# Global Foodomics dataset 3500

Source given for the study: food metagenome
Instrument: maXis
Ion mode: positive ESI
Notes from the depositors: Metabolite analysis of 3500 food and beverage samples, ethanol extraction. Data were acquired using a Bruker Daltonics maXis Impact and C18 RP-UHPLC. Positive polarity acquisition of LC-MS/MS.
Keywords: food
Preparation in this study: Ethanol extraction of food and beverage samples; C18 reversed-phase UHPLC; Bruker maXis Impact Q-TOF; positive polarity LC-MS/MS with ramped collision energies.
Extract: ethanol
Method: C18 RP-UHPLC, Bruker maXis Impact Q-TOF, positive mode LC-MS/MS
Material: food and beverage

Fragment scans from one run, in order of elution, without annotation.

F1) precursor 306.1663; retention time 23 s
m/z 60.0482: 2, m/z 86.0982: 43, m/z 87.0567: 3, m/z 87.1018: 3, m/z 116.0717: 14
m/z 122.0720: 23, m/z 128.1092: 16, m/z 143.0845: 3, m/z 144.0497: 7, m/z 155.1203: 2
m/z 161.0927: 4, m/z 164.0822: 12, m/z 173.1291: 100, m/z 174.1320: 7, m/z 201.1240: 5
m/z 219.1325: 4, m/z 270.1351: 3

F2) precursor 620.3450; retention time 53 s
m/z 234.1434: 5, m/z 288.1393: 6, m/z 289.9409: 5, m/z 290.9288: 5, m/z 291.9386: 6
m/z 331.9528: 8, m/z 333.9513: 5, m/z 351.9620: 10, m/z 353.9551: 5, m/z 393.9721: 21
m/z 413.9771: 12, m/z 415.9736: 14, m/z 455.9876: 24, m/z 457.9834: 7, m/z 475.9938: 22
m/z 477.9894: 37, m/z 478.9854: 5, m/z 540.0056: 100, m/z 541.0098: 9, m/z 558.0174: 33
m/z 559.0167: 6, m/z 620.3416: 9

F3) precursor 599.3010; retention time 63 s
m/z 365.0988: 3, m/z 429.1947: 4, m/z 456.2061: 5, m/z 482.2219: 5, m/z 500.2318: 44
m/z 501.2372: 10, m/z 511.2447: 3, m/z 555.2737: 9, m/z 581.2907: 5, m/z 599.3002: 100

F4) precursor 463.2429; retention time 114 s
m/z 119.0482: 5, m/z 129.0690: 4, m/z 129.1022: 18, m/z 130.1097: 3, m/z 136.0762: 100
m/z 137.0787: 10, m/z 146.0915: 7, m/z 147.0377: 3, m/z 181.0972: 7, m/z 211.1187: 3
m/z 215.1388: 16, m/z 239.1482: 8, m/z 240.1314: 9, m/z 292.1268: 5, m/z 299.1452: 4
m/z 343.2348: 3, m/z 367.2111: 5, m/z 368.1898: 3

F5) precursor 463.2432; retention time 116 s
m/z 84.0468: 4, m/z 84.0830: 3, m/z 119.0514: 7, m/z 129.1028: 25, m/z 136.0770: 100
m/z 137.0815: 10, m/z 146.0918: 3, m/z 181.0971: 6, m/z 211.1216: 4, m/z 215.1389: 20
m/z 238.0424: 3, m/z 239.1149: 4, m/z 239.1497: 9, m/z 240.0986: 4, m/z 240.1332: 17
m/z 257.1302: 3, m/z 292.1280: 3, m/z 299.1393: 10, m/z 317.9998: 7, m/z 343.2328: 4
m/z 350.1931: 4, m/z 367.2060: 3

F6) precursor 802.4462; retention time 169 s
m/z 129.1040: 3, m/z 147.0779: 4, m/z 183.1501: 6, m/z 233.1287: 7, m/z 244.1292: 100
m/z 245.1332: 11, m/z 261.1237: 10, m/z 281.1998: 6, m/z 299.2085: 11, m/z 300.2114: 3
m/z 396.2631: 8, m/z 407.1911: 9, m/z 417.2515: 4, m/z 460.2610: 3, m/z 504.2462: 45
m/z 505.2472: 11, m/z 506.2534: 4, m/z 531.3314: 7, m/z 559.3226: 23, m/z 560.3302: 7
m/z 603.3132: 7, m/z 802.4448: 92

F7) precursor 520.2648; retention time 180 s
m/z 101.0705: 8, m/z 129.1027: 34, m/z 136.0760: 100, m/z 137.0797: 12, m/z 146.0598: 27
m/z 147.0451: 7, m/z 181.0964: 12, m/z 188.0700: 6, m/z 191.0823: 10, m/z 215.1377: 31
m/z 216.1399: 6, m/z 233.0930: 24, m/z 239.1514: 18, m/z 240.1347: 19, m/z 250.1196: 42
m/z 251.1167: 7, m/z 275.1017: 6, m/z 292.1302: 14, m/z 299.1414: 5, m/z 343.2347: 8
m/z 385.2176: 5, m/z 420.1856: 6

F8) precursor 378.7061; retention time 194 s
m/z 84.0833: 4, m/z 110.0720: 22, m/z 129.1024: 14, m/z 130.0649: 5, m/z 159.0937: 4
m/z 166.0644: 3, m/z 172.0888: 19, m/z 190.0954: 5, m/z 198.0599: 5, m/z 200.0809: 7
m/z 209.0931: 4, m/z 216.0757: 7, m/z 243.0869: 100, m/z 244.0933: 18, m/z 246.1015: 4
m/z 263.1414: 9, m/z 359.1353: 4, m/z 377.1483: 29

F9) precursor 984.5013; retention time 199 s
m/z 157.0968: 5, m/z 185.0918: 10, m/z 324.1526: 7, m/z 329.1860: 6, m/z 411.1898: 15
m/z 428.2535: 4, m/z 437.2395: 7, m/z 461.2360: 5, m/z 524.2755: 16, m/z 525.2744: 10
m/z 574.3229: 6, m/z 638.3124: 8, m/z 739.3634: 11, m/z 740.3731: 4, m/z 800.4217: 7
m/z 820.4155: 12, m/z 821.4179: 7, m/z 838.4292: 25, m/z 839.4282: 10, m/z 897.4767: 6
m/z 967.4786: 6, m/z 984.4999: 100

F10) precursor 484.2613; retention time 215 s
m/z 86.0981: 16, m/z 101.0719: 7, m/z 119.0508: 9, m/z 129.1043: 14, m/z 133.0612: 19
m/z 136.0758: 100, m/z 137.0795: 14, m/z 169.1339: 10, m/z 197.1294: 10, m/z 213.0485: 7
m/z 230.0757: 6, m/z 239.1496: 7, m/z 240.1361: 13, m/z 244.0961: 6, m/z 257.1219: 8
m/z 268.1710: 10, m/z 292.1350: 9, m/z 299.1411: 22, m/z 327.1354: 11, m/z 455.1868: 9
m/z 481.2591: 16, m/z 482.2673: 9

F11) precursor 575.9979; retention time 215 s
m/z 70.0675: 13, m/z 84.0833: 10, m/z 115.0888: 14, m/z 129.1053: 11, m/z 130.0519: 11
m/z 147.0770: 39, m/z 169.1371: 8, m/z 181.1337: 10, m/z 197.1320: 7, m/z 209.1288: 12
m/z 226.1194: 15, m/z 227.1007: 15, m/z 243.1439: 6, m/z 244.1007: 7, m/z 244.1300: 100
m/z 245.1364: 9, m/z 246.1345: 7, m/z 255.1331: 9, m/z 322.2113: 8, m/z 354.2140: 9
m/z 425.2565: 8, m/z 524.3168: 12

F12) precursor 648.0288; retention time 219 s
m/z 70.0665: 7, m/z 129.1030: 8, m/z 147.0763: 23, m/z 169.1335: 5, m/z 197.1258: 6
m/z 216.0962: 6, m/z 226.1192: 14, m/z 227.1052: 10, m/z 233.1268: 7, m/z 243.1460: 6
m/z 244.1302: 100, m/z 245.1283: 15, m/z 261.1277: 6, m/z 285.1240: 10, m/z 303.1323: 11
m/z 354.2177: 8, m/z 407.1974: 5, m/z 422.2060: 5, m/z 425.2535: 7, m/z 504.2451: 5
m/z 524.3140: 8, m/z 551.2850: 7

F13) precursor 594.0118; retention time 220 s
m/z 84.0840: 10, m/z 86.0983: 9, m/z 129.1033: 34, m/z 130.0497: 8, m/z 136.0758: 19
m/z 147.0781: 38, m/z 166.0856: 9, m/z 198.1226: 12, m/z 226.1189: 25, m/z 227.1040: 11
m/z 233.1286: 10, m/z 244.1303: 100, m/z 245.1349: 13, m/z 326.1838: 10, m/z 354.2175: 13
m/z 425.2520: 26, m/z 426.2380: 8, m/z 443.2599: 15, m/z 524.3229: 11, m/z 539.3232: 9
m/z 540.3193: 10, m/z 556.3441: 14

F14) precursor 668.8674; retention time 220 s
m/z 86.0981: 18, m/z 129.1034: 33, m/z 133.0612: 29, m/z 136.0759: 100, m/z 169.1321: 13
m/z 197.1286: 15, m/z 217.1203: 14, m/z 230.1366: 13, m/z 240.1380: 16, m/z 244.1303: 20
m/z 246.1456: 22, m/z 257.1213: 13, m/z 257.1578: 13, m/z 268.1670: 30, m/z 299.1398: 48
m/z 327.1360: 19, m/z 368.1899: 12, m/z 381.2517: 19, m/z 455.1923: 17, m/z 509.3517: 17
m/z 583.2465: 14, m/z 622.0337: 27

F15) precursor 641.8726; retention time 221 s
m/z 70.0678: 3, m/z 86.0976: 3, m/z 129.1041: 5, m/z 130.0525: 5, m/z 147.0752: 18
m/z 173.1288: 15, m/z 201.1239: 9, m/z 216.0996: 5, m/z 216.1365: 5, m/z 227.1037: 7
m/z 244.1298: 100, m/z 245.1329: 10, m/z 285.1211: 2, m/z 287.1681: 2, m/z 303.1284: 3
m/z 409.7138: 3, m/z 416.2149: 4, m/z 440.2527: 2, m/z 503.2451: 4, m/z 516.7985: 2
m/z 531.7884: 2, m/z 631.3416: 2

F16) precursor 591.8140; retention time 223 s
m/z 70.0675: 14, m/z 129.1032: 48, m/z 136.0767: 51, m/z 183.1494: 30, m/z 187.1085: 70
m/z 200.1412: 21, m/z 211.1449: 27, m/z 233.1294: 100, m/z 234.1318: 14, m/z 261.1238: 88
m/z 262.1270: 17, m/z 299.1405: 8, m/z 315.2027: 13, m/z 327.1354: 10, m/z 363.2069: 7
m/z 374.2090: 9, m/z 405.2126: 19, m/z 405.7145: 9, m/z 424.1877: 42, m/z 425.1923: 15
m/z 495.2239: 23, m/z 496.2286: 7

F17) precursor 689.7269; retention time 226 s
m/z 86.0990: 15, m/z 129.1032: 42, m/z 132.1027: 17, m/z 147.0763: 25, m/z 173.1308: 30
m/z 201.1212: 17, m/z 226.1186: 14, m/z 229.1011: 21, m/z 239.1510: 25, m/z 240.1363: 32
m/z 243.1102: 28, m/z 243.1345: 23, m/z 244.1288: 100, m/z 245.1358: 16, m/z 271.1394: 17
m/z 354.2138: 14, m/z 369.1742: 17, m/z 371.1946: 16, m/z 372.1507: 14, m/z 386.2030: 36
m/z 524.3156: 16, m/z 684.8469: 14

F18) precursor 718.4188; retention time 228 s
m/z 70.0675: 5, m/z 147.0768: 19, m/z 169.1335: 33, m/z 185.1652: 16, m/z 197.1292: 16
m/z 198.1278: 5, m/z 213.1605: 12, m/z 226.1190: 13, m/z 244.1295: 100, m/z 245.1314: 13
m/z 310.2135: 9, m/z 354.2142: 14, m/z 425.2515: 14, m/z 504.2453: 14, m/z 505.2504: 5
m/z 514.2827: 13, m/z 514.7831: 8, m/z 524.3185: 20, m/z 525.3210: 6, m/z 612.3419: 13
m/z 612.8428: 7, m/z 621.3699: 7

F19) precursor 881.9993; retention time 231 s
m/z 129.1026: 15, m/z 147.0772: 13, m/z 226.1183: 6, m/z 244.1294: 100, m/z 245.1320: 14
m/z 327.1639: 8, m/z 354.2124: 12, m/z 398.2409: 10, m/z 407.1944: 8, m/z 408.2237: 11
m/z 425.2474: 6, m/z 426.2350: 33, m/z 440.2515: 7, m/z 504.2436: 21, m/z 505.2472: 6
m/z 511.3233: 13, m/z 524.3195: 13, m/z 539.3192: 32, m/z 540.3206: 8, m/z 720.4388: 9
m/z 735.4377: 12, m/z 881.9989: 65

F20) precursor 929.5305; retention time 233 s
m/z 211.1434: 5, m/z 294.1748: 7, m/z 312.1949: 12, m/z 313.1993: 8, m/z 329.1827: 7
m/z 397.2813: 7, m/z 400.2219: 5, m/z 425.2810: 7, m/z 426.2396: 8, m/z 509.2787: 8
m/z 527.2828: 7, m/z 539.3156: 12, m/z 622.3560: 8, m/z 623.3600: 7, m/z 640.3665: 16
m/z 735.4427: 8, m/z 736.4402: 5, m/z 753.4471: 23, m/z 754.4548: 9, m/z 824.4788: 11
m/z 911.5237: 5, m/z 929.5323: 100

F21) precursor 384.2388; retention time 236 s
m/z 70.0678: 13, m/z 84.0827: 27, m/z 91.0562: 8, m/z 112.0894: 8, m/z 119.0498: 11
m/z 129.1031: 36, m/z 136.0765: 100, m/z 137.0795: 10, m/z 181.1338: 15, m/z 183.1503: 19
m/z 197.1646: 8, m/z 200.1762: 8, m/z 210.1595: 6, m/z 211.1464: 7, m/z 233.1299: 12
m/z 235.1433: 8, m/z 239.1504: 18, m/z 275.1497: 11, m/z 297.2299: 7, m/z 321.1557: 8
m/z 323.2454: 8, m/z 341.2545: 11

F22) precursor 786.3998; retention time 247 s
m/z 120.0814: 19, m/z 129.1022: 18, m/z 132.0778: 29, m/z 187.1065: 20, m/z 217.1343: 63
m/z 226.0826: 20, m/z 226.1194: 23, m/z 233.1293: 27, m/z 243.1095: 100, m/z 244.1264: 20
m/z 245.1297: 55, m/z 261.1234: 29, m/z 323.1712: 15, m/z 390.1780: 72, m/z 412.2206: 20
m/z 424.1862: 28, m/z 503.2567: 14, m/z 543.3182: 33, m/z 623.3243: 17, m/z 640.3669: 81
m/z 641.3713: 25, m/z 656.3412: 29

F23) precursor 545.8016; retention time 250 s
m/z 70.0678: 18, m/z 120.0826: 23, m/z 129.1023: 10, m/z 130.0871: 9, m/z 143.1188: 26
m/z 171.1156: 8, m/z 199.1074: 18, m/z 204.1358: 33, m/z 217.1343: 100, m/z 218.1389: 12
m/z 227.1036: 73, m/z 228.1057: 15, m/z 245.1286: 36, m/z 326.1723: 41, m/z 327.1771: 8
m/z 338.6879: 11, m/z 351.2032: 43, m/z 352.2020: 11, m/z 374.1703: 13, m/z 450.2703: 15
m/z 460.7485: 21, m/z 461.2485: 11

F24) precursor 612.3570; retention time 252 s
m/z 86.0983: 29, m/z 101.0729: 19, m/z 129.1031: 26, m/z 136.0773: 100, m/z 137.0801: 13
m/z 183.1507: 25, m/z 185.1650: 13, m/z 197.1641: 19, m/z 211.1466: 35, m/z 217.1342: 28
m/z 219.1359: 34, m/z 247.1454: 17, m/z 292.1688: 13, m/z 339.2028: 80, m/z 340.2075: 15
m/z 372.2272: 21, m/z 387.2426: 24, m/z 405.2523: 70, m/z 406.2504: 14, m/z 502.2673: 34
m/z 502.3026: 23, m/z 601.3340: 13

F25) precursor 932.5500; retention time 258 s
m/z 183.1564: 8, m/z 211.1458: 14, m/z 292.1324: 7, m/z 324.2281: 10, m/z 339.2054: 25
m/z 341.2608: 6, m/z 391.1952: 10, m/z 452.2908: 24, m/z 453.2895: 8, m/z 502.2667: 17
m/z 504.2792: 10, m/z 587.3609: 9, m/z 601.3339: 19, m/z 602.3435: 5, m/z 609.3336: 6
m/z 615.3566: 18, m/z 616.3523: 11, m/z 714.4182: 38, m/z 715.4239: 15, m/z 827.5026: 11
m/z 828.5060: 12, m/z 932.5505: 100

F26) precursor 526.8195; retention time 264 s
m/z 70.0676: 22, m/z 127.0875: 41, m/z 155.0828: 53, m/z 183.1518: 94, m/z 211.1441: 37
m/z 229.1324: 18, m/z 254.1522: 21, m/z 283.1717: 21, m/z 313.6972: 27, m/z 331.1944: 19
m/z 342.2065: 84, m/z 342.7093: 32, m/z 353.2338: 14, m/z 356.2021: 31, m/z 390.7342: 100
m/z 391.2365: 35, m/z 391.7337: 15, m/z 404.7280: 58, m/z 405.2289: 31, m/z 405.7305: 16
m/z 410.2545: 45, m/z 467.2744: 24

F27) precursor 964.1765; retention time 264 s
m/z 129.1041: 52, m/z 136.0771: 89, m/z 187.1084: 98, m/z 229.0934: 34, m/z 233.1293: 100
m/z 261.1252: 89, m/z 315.2028: 34, m/z 405.2180: 65, m/z 424.1906: 72, m/z 495.2274: 65
m/z 535.2767: 50, m/z 535.7738: 33, m/z 623.3227: 43, m/z 795.4165: 38, m/z 809.4248: 62
m/z 810.4252: 45, m/z 838.1033: 44, m/z 838.4396: 40, m/z 838.7710: 33, m/z 883.4404: 43
m/z 884.4379: 36, m/z 887.4570: 47

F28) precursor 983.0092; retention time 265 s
m/z 120.0831: 38, m/z 129.1035: 55, m/z 136.0766: 65, m/z 187.1093: 70, m/z 233.1298: 100
m/z 261.1252: 95, m/z 268.1689: 29, m/z 315.2054: 43, m/z 405.2180: 39, m/z 424.1906: 67
m/z 495.2254: 57, m/z 535.2751: 51, m/z 535.7768: 34, m/z 601.2861: 31, m/z 623.3219: 62
m/z 624.3301: 32, m/z 809.4230: 51, m/z 810.4277: 30, m/z 867.1154: 40, m/z 867.4473: 36
m/z 883.4356: 43, m/z 916.4745: 30

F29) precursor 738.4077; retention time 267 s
m/z 70.0676: 18, m/z 86.0985: 17, m/z 185.0941: 20, m/z 211.1460: 18, m/z 217.1366: 28
m/z 226.1567: 33, m/z 231.1731: 20, m/z 233.0968: 28, m/z 245.1295: 16, m/z 263.1411: 100
m/z 395.2072: 19, m/z 410.2135: 22, m/z 443.7367: 24, m/z 458.7421: 19, m/z 500.2766: 24
m/z 500.7828: 16, m/z 515.2835: 23, m/z 515.7822: 21, m/z 615.3625: 19, m/z 615.8580: 18
m/z 630.3652: 30, m/z 630.8679: 25

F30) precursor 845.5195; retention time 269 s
m/z 183.1510: 18, m/z 211.1461: 23, m/z 264.1360: 8, m/z 292.1320: 11, m/z 324.2311: 7
m/z 339.2043: 36, m/z 340.2093: 8, m/z 391.2012: 9, m/z 452.2894: 31, m/z 453.2929: 9
m/z 502.2686: 19, m/z 503.2726: 7, m/z 504.2821: 7, m/z 522.2962: 7, m/z 587.3589: 9
m/z 601.3365: 12, m/z 615.3546: 25, m/z 616.3565: 10, m/z 714.4237: 24, m/z 715.4244: 11
m/z 732.4332: 7, m/z 845.5180: 100
